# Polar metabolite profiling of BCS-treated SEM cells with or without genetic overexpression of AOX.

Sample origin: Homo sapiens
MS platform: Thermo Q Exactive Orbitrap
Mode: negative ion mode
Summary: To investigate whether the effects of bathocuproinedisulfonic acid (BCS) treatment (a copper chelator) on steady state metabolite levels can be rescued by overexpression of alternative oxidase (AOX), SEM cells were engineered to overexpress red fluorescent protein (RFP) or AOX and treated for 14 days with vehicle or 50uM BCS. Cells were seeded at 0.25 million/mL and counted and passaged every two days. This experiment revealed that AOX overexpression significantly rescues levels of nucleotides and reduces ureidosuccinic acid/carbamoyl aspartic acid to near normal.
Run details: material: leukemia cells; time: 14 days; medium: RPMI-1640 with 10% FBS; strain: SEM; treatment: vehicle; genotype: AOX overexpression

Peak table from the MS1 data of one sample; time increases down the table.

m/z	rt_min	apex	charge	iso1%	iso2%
211.134	10.07	6.3e4	-	-	-
251.165	10.07	5.8e4	-	-	-
293.997	10.07	5.7e4	-	-	-
423.057	10.07	5.3e4	-	-	-
83.014	10.10	9.5e5	-	-	-
392.052	10.10	1.7e5	-	-	-
96.977	10.10	1.5e5	-	-	-
175.017	10.10	1.4e5	-	-	-
100.012	10.10	1.3e5	-	-	-
175.086	10.10	9.9e4	-	-	-
200.174	10.10	9.2e4	-	-	-
103.040	10.10	8.8e4	-	-	-
135.971	10.10	8.3e4	-	-	-
331.048	10.10	6.4e4	-	-	-
224.028	10.10	6.0e4	-	-	-
148.994	10.10	5.8e4	-	-	-
436.054	10.10	5.7e4	-	-	-
439.013	10.10	5.2e4	-	-	-
109.029	10.10	5.2e4	-	-	-
390.036	10.12	9.4e5	-	-	-
365.054	10.12	5.1e5	-	-	-
347.043	10.12	4.2e5	1	18	-
423.039	10.12	3.9e5	-	-	-
441.049	10.12	3.4e5	1	15	-
217.016	10.12	2.6e5	-	-	-
213.186	10.12	1.6e5	-	-	-
346.046	10.12	9.7e4	-	-	-
377.017	10.12	9.3e4	-	-	-
93.019	10.12	8.7e4	-	-	-
441.069	10.12	8.7e4	-	-	-
599.019	10.12	7.8e4	-	-	-
444.016	10.12	7.7e4	-	-	-
177.004	10.12	7.5e4	-	-	-
122.033	10.12	7.1e4	-	-	-
412.050	10.12	7.0e4	-	-	-
198.060	10.12	6.7e4	-	-	-
275.041	10.12	6.6e4	-	-	-
301.018	10.12	5.4e4	-	-	-
143.108	10.15	1.1e6	-	-	-
112.988	10.15	9.7e5	-	-	-
193.024	10.15	4.0e5	-	-	-
87.045	10.15	3.9e5	-	-	-
152.980	10.15	2.3e5	-	-	-
191.029	10.15	2.2e5	-	-	-
191.012	10.15	1.8e5	-	-	-
502.980	10.15	1.7e5	1	20	-
461.024	10.15	1.4e5	-	-	-
191.008	10.15	1.0e5	-	-	-
127.040	10.15	8.5e4	-	-	-
221.082	10.15	8.4e4	-	-	-
251.017	10.15	8.3e4	-	-	-
183.971	10.15	7.9e4	-	-	-
86.033	10.15	7.6e4	-	-	-
381.542	10.15	7.6e4	-	-	-
227.165	10.15	6.0e4	-	-	-
267.160	10.15	5.9e4	-	-	-
358.993	10.15	5.5e4	-	-	-
263.017	10.15	5.4e4	-	-	-
443.013	10.17	4.2e5	-	-	-
520.990	10.17	2.0e5	-	-	-
487.020	10.17	9.1e4	-	-	-
425.003	10.17	4.2e5	-	-	-
281.248	10.17	3.3e5	1	18	-
130.998	10.17	2.9e5	-	-	-
343.029	10.17	2.0e5	1	21	-
364.057	10.17	1.6e5	-	-	-
395.027	10.17	1.3e5	-	-	-
481.039	10.17	1.3e5	2	43	-
279.233	10.17	1.2e5	-	-	-
177.040	10.17	1.0e5	-	-	-
146.983	10.17	9.3e4	-	-	-
217.035	10.17	8.9e4	-	-	-
617.032	10.17	8.8e4	-	-	-
505.030	10.17	7.6e4	-	-	-
539.001	10.17	7.6e4	-	-	-
440.999	10.17	7.3e4	-	-	-
323.029	10.17	6.7e4	-	-	-
128.981	10.17	6.3e4	-	-	-
125.097	10.17	6.1e4	-	-	-
362.042	10.17	6.0e4	-	-	-
609.086	10.17	6.0e4	-	-	-
313.044	10.17	5.8e4	-	-	-
820.087	10.20	1.5e5	-	-	-
346.056	10.20	1.1e5	-	-	-
313.004	10.20	7.7e4	-	-	-
640.031	10.20	6.8e4	-	-	-
379.030	10.20	6.4e4	-	-	-
201.077	10.20	6.0e4	-	-	-
137.940	10.20	5.9e4	-	-	-
167.038	10.20	5.5e4	-	-	-
302.533	10.22	8.0e5	2	29	-
405.029	10.22	2.4e5	-	-	-
191.027	10.22	1.6e5	-	-	-
361.018	10.22	1.2e5	-	-	-
169.016	10.22	9.7e4	-	-	-
258.038	10.22	9.5e4	-	-	-
145.087	10.22	8.9e4	-	-	-
454.571	10.22	8.6e4	-	-	-
559.097	10.22	6.2e4	-	-	-
81.046	10.22	6.1e4	-	-	-
147.077	10.22	6.1e4	-	-	-
191.090	10.22	6.0e4	-	-	-
126.020	10.22	5.8e4	-	-	-
628.059	10.24	1.5e5	1	18	-
341.073	10.25	4.6e5	1	17	-
613.142	10.25	2.7e5	1	26	-
281.028	10.25	1.5e5	-	-	-
320.062	10.25	1.0e5	-	-	-
390.981	10.25	8.0e4	-	-	-
227.961	10.25	7.5e4	-	-	-
253.050	10.25	7.3e4	-	-	-
124.040	10.25	6.5e4	-	-	-
235.027	10.25	6.5e4	-	-	-
197.973	10.25	6.4e4	-	-	-
211.134	10.25	6.3e4	-	-	-
200.974	10.25	5.8e4	-	-	-
118.998	10.25	5.5e4	-	-	-
426.955	10.27	7.0e5	1	18	8
504.009	10.27	7.0e4	-	-	-
112.988	10.27	5.8e5	-	-	-
175.016	10.27	1.3e5	-	-	-
294.993	10.27	1.3e5	-	-	-
153.092	10.27	7.8e4	-	-	-
183.971	10.27	6.6e4	-	-	-
424.042	10.30	4.5e5	-	-	-
406.031	10.30	3.2e5	-	-	-
141.092	10.30	9.8e4	-	-	-
209.019	10.30	7.2e4	-	-	-
247.967	10.30	6.9e4	-	-	-
141.056	10.30	6.3e4	-	-	-
233.011	10.30	6.2e4	-	-	-
372.971	10.30	5.7e4	-	-	-
204.999	10.30	5.6e4	-	-	-
399.042	10.32	1.3e5	-	-	-
96.009	10.32	8.5e4	-	-	-
154.981	10.32	8.1e4	-	-	-
114.056	10.32	7.2e4	-	-	-
111.045	10.32	7.2e4	-	-	-
208.986	10.32	6.8e4	-	-	-
175.085	10.32	6.7e4	-	-	-
88.040	10.32	6.1e4	-	-	-
125.061	10.32	6.1e4	-	-	-
246.975	10.34	1.2e5	-	-	-
423.022	10.35	6.4e5	1	16	-
755.080	10.35	2.2e5	1	29	-
417.052	10.35	6.9e4	-	-	-
381.006	10.35	5.8e4	-	-	-
295.885	10.35	5.3e4	-	-	-
415.037	10.37	1.7e5	1	16	-
422.026	10.37	1.6e5	-	-	-
421.024	10.37	1.5e5	-	-	-
247.031	10.37	1.3e5	-	-	-
241.144	10.37	8.2e4	-	-	-
377.035	10.37	6.1e4	2	47	-
125.097	10.37	5.4e4	-	-	-
437.019	10.39	1.7e5	1	19	-
115.076	10.40	7.8e5	-	-	-
228.996	10.40	3.4e5	1	8	-
459.000	10.40	9.2e4	-	-	-
310.988	10.40	8.1e4	-	-	-
102.020	10.40	7.1e4	-	-	-
122.033	10.40	6.8e4	-	-	-
365.009	10.40	6.8e4	-	-	-
97.029	10.40	5.2e4	-	-	-
143.108	10.42	8.6e5	-	-	-
578.960	10.42	9.0e4	1	16	-
136.994	10.42	6.7e4	-	-	-
231.027	10.45	6.1e4	-	-	-
123.999	10.48	8.0e5	-	-	-
166.054	10.48	1.9e5	-	-	-
201.004	10.50	3.0e5	-	-	-
197.977	10.50	2.2e5	-	-	-
172.958	10.50	1.5e5	-	-	-
138.986	10.50	7.8e4	-	-	-
153.990	10.50	5.4e4	-	-	-
253.002	10.52	5.3e4	-	-	-
112.988	10.53	5.9e5	-	-	-
175.033	10.53	1.9e5	-	-	-
351.057	10.53	1.8e5	-	-	-
197.995	10.53	1.7e5	-	-	-
175.031	10.53	1.7e5	-	-	-
175.017	10.53	1.7e5	-	-	-
294.083	10.53	1.6e5	-	-	-
366.068	10.53	1.5e5	-	-	-
159.103	10.53	8.5e4	-	-	-
174.963	10.53	7.8e4	-	-	-
278.998	10.53	6.6e4	-	-	-
163.113	10.53	6.6e4	-	-	-
154.947	10.53	6.3e4	-	-	-
125.002	10.53	5.7e4	-	-	-
337.041	10.53	5.6e4	-	-	-
211.097	10.53	5.1e4	-	-	-
365.036	10.55	5.2e5	-	-	-
103.004	10.55	2.1e5	-	-	-
172.025	10.55	1.9e5	-	-	-
381.981	10.55	1.4e5	1	15	-
225.149	10.55	8.5e4	-	-	-
198.063	10.55	7.1e4	-	-	-
175.088	10.55	6.4e4	-	-	-
380.047	10.55	5.2e4	-	-	-
175.018	10.58	1.2e5	-	-	-
86.025	10.58	9.3e4	-	-	-
229.012	10.58	6.4e4	-	-	-
261.109	10.60	1.3e5	-	-	-
382.550	10.60	7.1e4	-	-	-
197.007	10.60	6.3e4	-	-	-
227.129	10.60	5.5e4	-	-	-
78.959	10.60	5.3e4	-	-	-
333.059	10.63	5.2e5	1	11	-
259.022	10.63	1.9e5	-	-	-
323.062	10.63	1.3e5	-	-	-
219.968	10.63	1.0e5	-	-	-
177.004	10.63	9.8e4	-	-	-
463.072	10.63	6.7e4	-	-	-
116.080	10.63	6.0e4	-	-	-
135.986	10.63	5.3e4	-	-	-
367.105	10.65	1.3e5	-	-	-
201.038	10.65	3.1e5	-	-	-
125.024	10.65	1.6e5	-	-	-
174.013	10.65	1.4e5	-	-	-
397.080	10.65	1.2e5	1	10	-
141.019	10.65	1.2e5	-	-	-
179.063	10.65	1.2e5	-	-	-
319.011	10.65	1.1e5	-	-	-
133.018	10.65	1.1e5	-	-	-
225.061	10.65	1.0e5	-	-	-
360.026	10.65	6.3e4	-	-	-
126.020	10.65	6.2e4	-	-	-
173.045	10.65	5.5e4	-	-	-
361.007	10.65	5.5e4	-	-	-
221.012	10.65	5.3e4	-	-	-
395.064	10.67	2.4e5	1	18	-
379.068	10.67	1.4e5	-	-	-
161.045	10.68	8.5e5	1	7	4
320.067	10.68	3.5e5	-	-	-
236.988	10.68	3.0e5	1	3	-
359.119	10.68	2.8e5	-	-	-
133.010	10.68	1.8e5	-	-	-
299.015	10.68	1.8e5	-	-	-
365.053	10.68	1.5e5	-	-	-
363.074	10.68	1.4e5	1	22	-
277.033	10.68	1.3e5	-	-	-
133.055	10.68	1.2e5	-	-	-
348.025	10.68	1.1e5	-	-	-
174.017	10.68	1.0e5	-	-	-
229.035	10.68	7.8e4	-	-	-
265.020	10.68	7.3e4	-	-	-
866.129	10.68	7.2e4	-	-	-
350.041	10.68	6.7e4	-	-	-
394.068	10.68	6.7e4	-	-	-
145.123	10.68	6.4e4	-	-	-
164.028	10.68	5.8e4	-	-	-
224.028	10.68	5.6e4	-	-	-
357.027	10.68	5.4e4	-	-	-
351.038	10.70	2.9e5	1	10	-
332.030	10.70	1.3e5	-	-	-
315.016	10.70	1.1e5	-	-	-
308.992	10.70	9.3e4	1	28	-
305.032	10.70	6.5e4	-	-	-
275.021	10.70	8.4e5	1	8	-
309.046	10.70	5.3e5	1	11	-
316.036	10.70	5.1e5	-	-	-
333.027	10.70	4.4e5	1	11	-
349.022	10.70	3.9e5	-	-	-
71.014	10.70	3.5e5	-	-	-
359.043	10.70	3.0e5	1	19	-
361.023	10.70	2.5e5	-	-	-
239.077	10.70	2.3e5	1	15	-
274.025	10.70	2.0e5	-	-	-
175.033	10.70	1.7e5	-	-	-
349.041	10.70	1.6e5	-	-	-
221.060	10.70	1.2e5	-	-	-
170.993	10.70	1.2e5	-	-	-
179.064	10.70	1.2e5	-	-	-
358.047	10.70	1.0e5	-	-	-
215.033	10.70	9.5e4	-	-	-
374.041	10.70	9.0e4	-	-	-
294.983	10.70	7.1e4	-	-	-
174.041	10.70	6.0e4	-	-	-
154.995	10.70	5.2e4	-	-	-
283.030	10.72	1.6e5	-	-	-
273.072	10.72	1.2e5	-	-	-
366.040	10.72	6.2e4	-	-	-
89.024	10.73	1.0e6	-	-	-
121.029	10.73	8.4e5	-	-	-
115.076	10.73	7.9e5	-	-	-
307.031	10.73	2.7e5	1	13	-
92.022	10.73	1.2e5	-	-	-
314.965	10.73	1.2e5	1	9	-
72.993	10.73	9.9e4	-	-	-
235.991	10.73	9.6e4	-	-	-
159.030	10.73	8.0e4	-	-	-
345.058	10.73	7.8e4	-	-	-
174.947	10.73	7.6e4	-	-	-
219.036	10.73	6.4e4	-	-	-
241.030	10.73	6.2e4	-	-	-
216.928	10.73	5.5e4	-	-	-
96.969	10.75	1.0e6	-	-	-
142.998	10.75	1.9e5	-	-	-
78.959	10.75	1.6e5	-	-	-
303.035	10.75	9.7e4	-	-	-
155.108	10.75	5.9e4	-	-	-
275.040	10.75	5.2e4	-	-	-
133.020	10.78	1.3e5	-	-	-
198.061	10.78	9.8e4	-	-	-
99.045	10.78	7.8e4	-	-	-
113.035	10.78	6.4e4	-	-	-
168.991	10.81	3.6e5	-	-	-
137.940	10.81	5.3e4	-	-	-
380.064	10.83	3.0e5	1	16	-
348.956	10.83	6.5e4	-	-	-
391.032	10.83	7.0e5	1	13	-
88.988	10.83	2.9e5	-	-	-
390.036	10.83	1.9e5	-	-	-
445.053	10.83	1.6e5	1	13	-
393.012	10.83	1.4e5	-	-	-
389.017	10.83	1.3e5	-	-	-
321.047	10.83	9.7e4	-	-	-
404.028	10.83	6.2e4	-	-	-
136.033	10.86	1.1e6	-	-	-
425.038	10.86	2.9e5	-	-	-
326.974	10.86	1.3e5	-	-	-
388.965	10.86	7.4e4	-	-	-
556.979	10.86	6.2e4	-	-	-
142.051	10.86	5.6e4	-	-	-
224.028	10.86	5.3e4	-	-	-
377.013	10.88	1.3e5	1	8	-
328.937	10.88	6.3e4	-	-	-
112.988	10.88	4.6e5	-	-	-
197.978	10.88	2.4e5	-	-	-
480.981	10.88	1.1e5	-	-	-
249.061	10.88	7.6e4	-	-	-
159.103	10.88	7.3e4	-	-	-
125.002	10.88	6.9e4	-	-	-
167.038	10.88	6.7e4	-	-	-
138.014	10.88	6.2e4	-	-	-
459.001	10.91	3.7e5	1	23	-
135.024	10.91	3.5e5	-	-	-
108.004	10.91	2.0e5	-	-	-
289.033	10.91	1.6e5	-	-	-
372.003	10.91	1.1e5	-	-	-
135.022	10.91	1.0e5	-	-	-
474.972	10.91	8.8e4	1	28	-
275.013	10.91	8.4e4	-	-	-
445.004	10.91	7.0e4	-	-	-
390.955	10.91	6.0e4	-	-	-
595.088	10.91	6.0e4	-	-	-
94.030	10.91	5.9e4	-	-	-
439.024	10.91	5.7e4	-	-	-
130.014	10.91	5.4e4	-	-	-
169.123	10.91	5.3e4	-	-	-
581.092	10.91	5.2e4	-	-	-
573.107	10.91	5.2e4	-	-	-
452.988	10.93	1.8e5	1	14	-
422.976	10.93	1.2e5	-	-	-
152.989	10.93	5.6e5	-	-	-
228.996	10.93	4.7e5	1	11	-
365.084	10.93	3.7e5	-	-	-
157.012	10.93	2.8e5	-	-	-
151.994	10.93	2.0e5	-	-	-
452.982	10.93	1.8e5	1	14	22
310.988	10.93	1.8e5	1	17	-
220.147	10.93	8.8e4	-	-	-
466.987	10.93	7.4e4	-	-	-
88.040	10.93	5.8e4	-	-	-
135.024	10.96	5.5e5	-	-	-
135.035	10.96	5.4e5	-	-	-
134.988	10.96	2.8e5	-	-	-
438.022	10.96	1.7e5	-	-	-
452.993	10.96	1.6e5	-	-	-
217.035	10.96	1.2e5	-	-	-
262.952	10.96	9.7e4	-	-	-
416.041	10.96	9.3e4	-	-	-
534.969	10.98	1.2e5	1	19	-
117.019	10.98	7.7e5	-	-	-
351.038	10.98	3.3e5	-	-	-
307.047	10.98	1.6e5	1	9	-
72.993	10.98	1.0e5	-	-	-
422.792	10.98	9.4e4	-	-	-
424.055	10.98	9.1e4	-	-	-
105.757	10.98	9.0e4	-	-	-
366.087	10.98	9.0e4	-	-	-
350.041	10.98	8.5e4	-	-	-
497.055	10.98	7.9e4	-	-	-
535.035	10.98	6.9e4	-	-	-
193.008	10.98	6.2e4	-	-	-
234.158	10.98	5.2e4	-	-	-
438.982	11.00	1.4e5	-	-	-
261.948	11.01	1.0e6	-	-	-
456.993	11.01	7.1e5	1	17	-
415.037	11.01	5.4e5	-	-	-
135.025	11.01	4.8e5	-	-	-
88.988	11.01	4.2e5	-	-	-
135.072	11.01	2.6e5	-	-	-
197.978	11.01	2.2e5	-	-	-
279.051	11.01	1.9e5	-	-	-
182.997	11.01	1.7e5	-	-	-
367.486	11.01	1.5e5	2	30	-
263.944	11.01	1.1e5	-	-	-
363.068	11.01	1.0e5	-	-	-
